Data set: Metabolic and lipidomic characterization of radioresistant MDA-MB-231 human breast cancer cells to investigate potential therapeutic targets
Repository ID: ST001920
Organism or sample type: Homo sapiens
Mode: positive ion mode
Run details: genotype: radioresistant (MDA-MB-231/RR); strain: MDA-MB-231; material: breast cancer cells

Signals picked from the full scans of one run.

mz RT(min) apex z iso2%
734.5 1.44 3.3e4 - -
607.7 1.44 2.7e4 - -
776.8 1.44 2.1e4 - -
789.5 1.44 3.2e4 - -
623.9 1.44 2.1e4 - -
984.9 1.45 2.7e4 - -
778.2 1.45 2.4e4 1 -
828.6 1.45 2.3e4 - -
784.8 1.45 4.3e4 - -
824.8 1.45 2.9e4 - -
624.3 1.45 2.6e4 - -
831.5 1.45 2.3e4 - -
832.1 1.45 3.0e4 - -
721.6 1.45 2.2e4 - -
586.1 1.45 2.0e4 - -
617.2 1.45 2.0e4 - -
783.9 1.45 2.0e4 - -
759.9 1.45 3.8e4 - -
532.1 1.45 3.6e4 1 -
798.4 1.45 2.7e4 - -
824.9 1.45 2.3e4 - -
813.7 1.45 2.0e4 - -
614.9 1.46 3.0e4 - -
823.0 1.46 2.7e4 - -
704.4 1.46 2.2e4 - -
794.1 1.46 2.1e4 - -
780.6 1.46 2.0e4 1 -
832.2 1.46 2.3e4 - -
783.3 1.46 2.3e4 - -
831.1 1.46 2.2e4 - -
1042.4 1.46 2.1e4 - -
531.6 1.46 2.0e4 - -
509.0 1.46 2.0e4 - -
1036.6 1.46 3.4e4 - -
703.5 1.46 2.7e4 - -
684.1 1.46 2.7e4 - -
810.4 1.46 2.7e4 - -
985.2 1.46 2.6e4 - -
614.0 1.46 2.6e4 - -
1168.4 1.46 2.4e4 1 -
504.7 1.46 2.4e4 - -
566.8 1.46 2.3e4 - -
795.6 1.46 2.2e4 - -
611.1 1.46 4.2e4 - -
580.7 1.46 2.3e4 - -
598.3 1.46 2.1e4 - -
768.5 1.46 3.9e4 - -
816.4 1.46 3.2e4 - -
797.4 1.46 2.8e4 - -
775.5 1.46 2.4e4 - -
825.3 1.46 2.4e4 - -
836.1 1.46 2.2e4 - -
585.2 1.47 3.1e4 - -
895.6 1.47 3.0e4 - -
1036.7 1.47 2.4e4 - -
822.8 1.47 2.3e4 - -
480.7 1.47 2.2e4 - -
1072.7 1.47 2.0e4 - -
579.2 1.47 3.8e4 - -
798.8 1.47 3.6e4 - -
595.9 1.47 2.8e4 - -
793.4 1.47 2.4e4 - -
707.6 1.47 2.3e4 - -
825.3 1.47 2.3e4 - -
565.3 1.47 2.2e4 - -
1014.7 1.47 3.3e4 - -
833.8 1.47 3.1e4 - -
896.8 1.47 2.8e4 - -
704.6 1.47 2.3e4 1 -
744.4 1.47 2.3e4 - -
814.4 1.47 2.2e4 - -
679.9 1.47 2.1e4 - -
730.6 1.47 2.0e4 - -
612.3 1.47 3.1e4 - -
1039.0 1.47 2.7e4 - -
608.7 1.47 4.3e4 - -
595.9 1.47 3.3e4 - -
703.4 1.47 3.0e4 - -
628.0 1.47 2.6e4 - -
768.4 1.48 3.7e4 - -
757.9 1.48 2.3e4 - -
747.5 1.48 2.1e4 - -
608.5 1.48 4.0e4 - -
721.4 1.48 3.1e4 - -
564.2 1.48 2.8e4 - -
734.1 1.48 2.2e4 - -
1069.4 1.48 2.1e4 1 -
826.2 1.48 2.0e4 - -
895.3 1.48 3.2e4 - -
829.0 1.48 2.6e4 1 -
639.9 1.48 2.5e4 - -
836.3 1.48 2.4e4 1 -
836.6 1.48 2.3e4 1 -
810.5 1.48 2.1e4 - -
809.6 1.48 2.0e4 - -
805.3 1.48 3.6e4 - -
835.1 1.48 2.4e4 - -
812.4 1.48 2.3e4 - -
944.0 1.48 2.0e4 - -
784.6 1.48 4.3e4 - -
797.3 1.48 2.8e4 - -
1072.0 1.48 2.5e4 - -
1007.1 1.48 2.0e4 - -
576.6 1.49 3.8e4 - -
816.3 1.49 3.6e4 - -
622.8 1.49 3.5e4 - -
624.8 1.49 3.1e4 - -
790.7 1.49 2.7e4 1 -
686.6 1.49 2.6e4 - -
718.5 1.49 2.3e4 - -
565.1 1.49 2.3e4 - -
744.5 1.49 2.1e4 - -
522.1 1.49 2.1e4 - -
508.7 1.49 4.0e4 - -
608.3 1.49 3.8e4 - -
719.9 1.49 3.3e4 - -
748.4 1.49 2.4e4 1 -
641.8 1.49 2.4e4 - -
772.8 1.49 2.4e4 - -
835.4 1.49 2.1e4 - -
704.5 1.49 3.1e4 - -
895.3 1.49 2.9e4 - -
641.2 1.49 2.9e4 - -
590.6 1.49 2.6e4 - -
606.7 1.49 2.6e4 - -
615.0 1.49 2.4e4 - -
769.4 1.49 2.4e4 - -
1169.3 1.49 2.1e4 - -
606.9 1.49 2.0e4 - -
746.7 1.49 3.9e4 - -
758.9 1.49 3.8e4 - -
806.8 1.49 2.9e4 - -
1019.7 1.49 2.0e4 - -
759.3 1.49 3.3e4 - -
626.4 1.49 2.8e4 - -
817.6 1.49 2.6e4 - -
763.1 1.49 2.6e4 1 -
768.7 1.49 2.3e4 - -
1034.9 1.49 2.1e4 - -
703.8 1.49 2.0e4 - -
532.2 1.50 4.1e4 1 -
592.5 1.50 3.8e4 - -
985.3 1.50 3.1e4 - -
607.2 1.50 2.4e4 - -
676.2 1.50 2.2e4 - -
811.4 1.50 2.1e4 - -
830.2 1.50 2.0e4 - -
818.1 1.50 3.6e4 - -
986.3 1.50 3.5e4 - -
504.7 1.50 2.7e4 1 -
685.1 1.50 2.3e4 - -
615.8 1.50 2.2e4 - -
612.5 1.50 3.0e4 - -
782.5 1.50 2.9e4 1 -
626.3 1.50 2.8e4 - -
809.4 1.50 2.3e4 - -
598.9 1.50 2.3e4 - -
612.6 1.50 3.8e4 - -
564.4 1.50 2.4e4 - -
806.1 1.50 2.3e4 - -
596.3 1.50 2.2e4 - -
706.4 1.50 2.1e4 1 -
1168.9 1.50 2.0e4 - -
563.4 1.50 3.9e4 - -
799.7 1.51 3.0e4 - -
830.8 1.51 2.9e4 - -
896.2 1.51 2.6e4 1 -
596.9 1.51 2.1e4 - -
734.2 1.51 2.1e4 - -
792.3 1.51 2.0e4 - -
839.9 1.51 2.2e4 - -
628.4 1.51 2.2e4 - -
735.5 1.51 2.1e4 - -
895.6 1.51 3.4e4 - -
824.9 1.51 2.2e4 - -
750.4 1.51 2.1e4 - -
616.5 1.51 2.0e4 - -
758.9 1.51 4.2e4 - -
591.9 1.51 2.6e4 - -
606.6 1.51 2.3e4 - -
848.4 1.51 2.2e4 - -
706.8 1.51 2.2e4 - -
596.9 1.51 2.1e4 - -
1033.3 1.51 2.0e4 - -
762.0 1.51 3.9e4 - -
721.4 1.51 3.2e4 - -
775.0 1.51 2.8e4 - -
777.2 1.51 2.4e4 - -
812.1 1.51 2.3e4 - -
752.5 1.51 2.1e4 - -
586.2 1.51 2.0e4 - -
643.1 1.51 2.0e4 - -
833.1 1.52 3.4e4 - -
774.7 1.52 3.3e4 - -
790.2 1.52 3.2e4 1 -
641.4 1.52 2.5e4 - -
811.6 1.52 2.1e4 - -
829.2 1.52 2.0e4 - -
594.0 1.52 3.6e4 - -
591.3 1.52 2.0e4 - -
580.1 1.52 2.2e4 - -
613.3 1.52 2.1e4 - -
780.5 1.52 3.7e4 - -
613.0 1.52 3.2e4 1 -
734.7 1.52 2.7e4 1 -
614.9 1.52 2.6e4 - -
504.6 1.52 2.6e4 - -
794.3 1.52 2.1e4 1 -
827.3 1.52 2.1e4 - -
632.9 1.52 2.1e4 - -
785.2 1.53 4.2e4 - -
576.2 1.53 4.2e4 - -
776.2 1.53 3.3e4 - -
814.7 1.53 3.2e4 - -
593.4 1.53 3.0e4 - -
774.0 1.53 2.4e4 - -
823.5 1.53 2.0e4 - -
836.8 1.53 2.0e4 - -
746.5 1.53 3.5e4 1 -
832.7 1.53 3.3e4 - -
564.1 1.53 3.0e4 - -
1169.4 1.53 2.5e4 1 -
670.3 1.53 2.4e4 - -
806.8 1.53 2.2e4 - -
575.6 1.53 2.1e4 - -
608.3 1.53 4.0e4 - -
609.4 1.53 3.6e4 - -
1035.6 1.53 2.7e4 - -
810.4 1.53 2.6e4 - -
822.3 1.53 2.3e4 - -
825.6 1.53 2.2e4 - -
814.7 1.53 3.9e4 - -
824.2 1.53 2.6e4 - -
703.7 1.53 2.6e4 - -
522.5 1.53 2.5e4 - -
628.1 1.53 2.1e4 - -
1034.0 1.53 2.1e4 - -
1034.3 1.53 2.1e4 - -
830.6 1.53 2.1e4 - -
775.7 1.53 2.0e4 - -
687.5 1.54 2.9e4 - -
764.2 1.54 2.6e4 - -
585.6 1.54 2.4e4 - -
896.9 1.54 2.1e4 - -
639.0 1.54 2.6e4 - -
671.0 1.54 2.5e4 1 -
985.9 1.54 2.4e4 1 -
831.5 1.54 2.0e4 - -
843.6 1.54 2.0e4 - -
626.8 1.54 3.6e4 - -
576.5 1.54 3.6e4 - -
532.0 1.54 3.3e4 - -
1008.9 1.54 3.3e4 - -
625.0 1.54 3.0e4 - -
720.9 1.54 2.3e4 - -
705.3 1.54 2.2e4 - -
733.5 1.54 3.7e4 - -
746.6 1.54 3.7e4 - -
985.4 1.54 3.3e4 - -
1036.0 1.54 3.0e4 - -
1168.3 1.54 2.8e4 - -
642.2 1.54 2.4e4 1 -
612.3 1.54 2.2e4 - -
1007.4 1.54 2.1e4 - -
594.3 1.54 3.8e4 - -
817.7 1.54 3.0e4 - -
766.3 1.54 2.7e4 - -
537.3 1.54 2.5e4 - -
704.6 1.54 2.5e4 - -
777.4 1.54 2.5e4 - -
563.7 1.54 2.4e4 - -
625.6 1.54 2.2e4 - -
763.5 1.54 2.2e4 - -
776.5 1.54 2.2e4 - -
684.3 1.54 2.1e4 - -
836.9 1.54 2.1e4 - -
592.9 1.55 4.0e4 - -
775.2 1.55 3.6e4 - -
522.5 1.55 3.3e4 - -
985.2 1.55 3.1e4 - -
703.5 1.55 2.7e4 - -
795.6 1.55 2.6e4 - -
773.1 1.55 2.4e4 - -
677.0 1.55 2.4e4 - -
626.0 1.55 2.4e4 - -
813.3 1.55 2.3e4 - -
823.6 1.55 2.1e4 - -
768.4 1.55 3.1e4 - -
591.0 1.55 2.6e4 - -
1037.0 1.55 2.5e4 - -
659.3 1.55 2.5e4 - -
523.3 1.55 2.3e4 - -
813.5 1.55 2.3e4 - -
1071.8 1.55 2.0e4 - -
613.0 1.55 3.4e4 - -
762.6 1.55 3.2e4 - -
783.6 1.55 2.5e4 - -
615.3 1.55 2.3e4 - -
1042.7 1.55 2.1e4 1 -
768.5 1.55 2.9e4 - -
823.0 1.55 2.8e4 - -
614.8 1.55 2.6e4 - -
831.1 1.55 2.2e4 - -
609.3 1.55 4.0e4 - -
577.9 1.55 3.6e4 - -
642.1 1.55 2.2e4 - -
1014.8 1.55 2.2e4 - -
767.8 1.55 2.1e4 - -
585.0 1.56 3.1e4 - -
625.0 1.56 3.0e4 - -
835.7 1.56 2.3e4 1 -
591.9 1.56 2.3e4 - -
1035.0 1.56 2.3e4 - -
778.2 1.56 2.1e4 - -
825.9 1.56 2.0e4 - -
744.5 1.56 2.0e4 - -
895.8 1.56 3.4e4 - -
677.1 1.56 2.2e4 - -
832.9 1.56 3.7e4 - -
718.6 1.56 2.6e4 - -
624.2 1.56 2.5e4 - -
719.6 1.56 2.4e4 - -
613.8 1.56 2.2e4 - -
791.6 1.56 2.0e4 - -
816.8 1.56 4.2e4 - -
986.4 1.56 3.0e4 - -
782.6 1.56 3.0e4 - -
591.6 1.56 2.4e4 - -
792.4 1.56 2.2e4 - -
613.4 1.56 2.2e4 - -
1039.2 1.56 2.1e4 - -
703.2 1.56 2.3e4 - -
748.6 1.56 2.1e4 - -
758.4 1.57 4.0e4 - -
833.4 1.57 3.6e4 - -
822.1 1.57 2.6e4 - -
1038.9 1.57 2.5e4 - -
640.3 1.57 2.4e4 - -
565.1 1.57 2.4e4 - -
522.9 1.57 2.0e4 - -
1042.2 1.57 2.0e4 - -
564.1 1.57 3.5e4 - -
685.0 1.57 2.8e4 - -
622.8 1.57 2.7e4 - -
808.6 1.57 2.5e4 - -
835.1 1.57 2.1e4 - -
945.0 1.57 2.0e4 - -
609.6 1.57 3.2e4 - -
600.7 1.57 2.8e4 - -
627.5 1.57 2.8e4 - -
734.0 1.57 2.3e4 - -
799.0 1.57 2.9e4 - -
807.8 1.57 2.3e4 - -
744.5 1.57 2.2e4 - -
670.6 1.57 2.2e4 1 -
598.8 1.57 2.1e4 - -
550.8 1.57 2.0e4 - -
679.9 1.57 2.0e4 - -
783.6 1.57 2.0e4 - -
608.0 1.57 3.2e4 - -
824.6 1.57 2.6e4 - -
1035.9 1.57 2.3e4 - -
791.9 1.57 2.1e4 - -
610.3 1.58 3.9e4 - -
719.3 1.58 2.5e4 - -
686.1 1.58 2.3e4 - -
777.5 1.58 2.1e4 - -
817.7 1.58 3.0e4 - -
641.1 1.58 2.7e4 - -
1043.7 1.58 2.1e4 - -
746.5 1.58 3.6e4 1 -
626.7 1.58 3.4e4 - -
606.7 1.58 2.8e4 - -
799.3 1.58 2.7e4 - -
585.5 1.58 2.7e4 - -
599.0 1.58 2.4e4 - -
590.8 1.58 2.2e4 - -
772.5 1.58 2.1e4 1 -
720.1 1.58 3.9e4 - -
746.7 1.58 3.3e4 - -
627.8 1.58 3.2e4 1 -
758.9 1.58 3.2e4 - -
1168.5 1.58 2.5e4 - -
1033.6 1.58 2.4e4 - -
593.3 1.58 4.3e4 - -
896.0 1.58 3.3e4 - -
796.7 1.58 2.9e4 - -
824.9 1.58 2.8e4 - -
822.6 1.58 2.5e4 - -
826.4 1.58 2.4e4 1 -
752.3 1.58 2.3e4 - -
984.5 1.58 2.2e4 - -
774.5 1.59 3.7e4 - -
484.9 1.59 2.6e4 - -
623.7 1.59 2.4e4 - -
811.7 1.59 2.1e4 - -
770.5 1.59 2.0e4 - -
586.4 1.59 2.0e4 - -
833.1 1.59 3.3e4 - -
720.7 1.59 3.2e4 - -
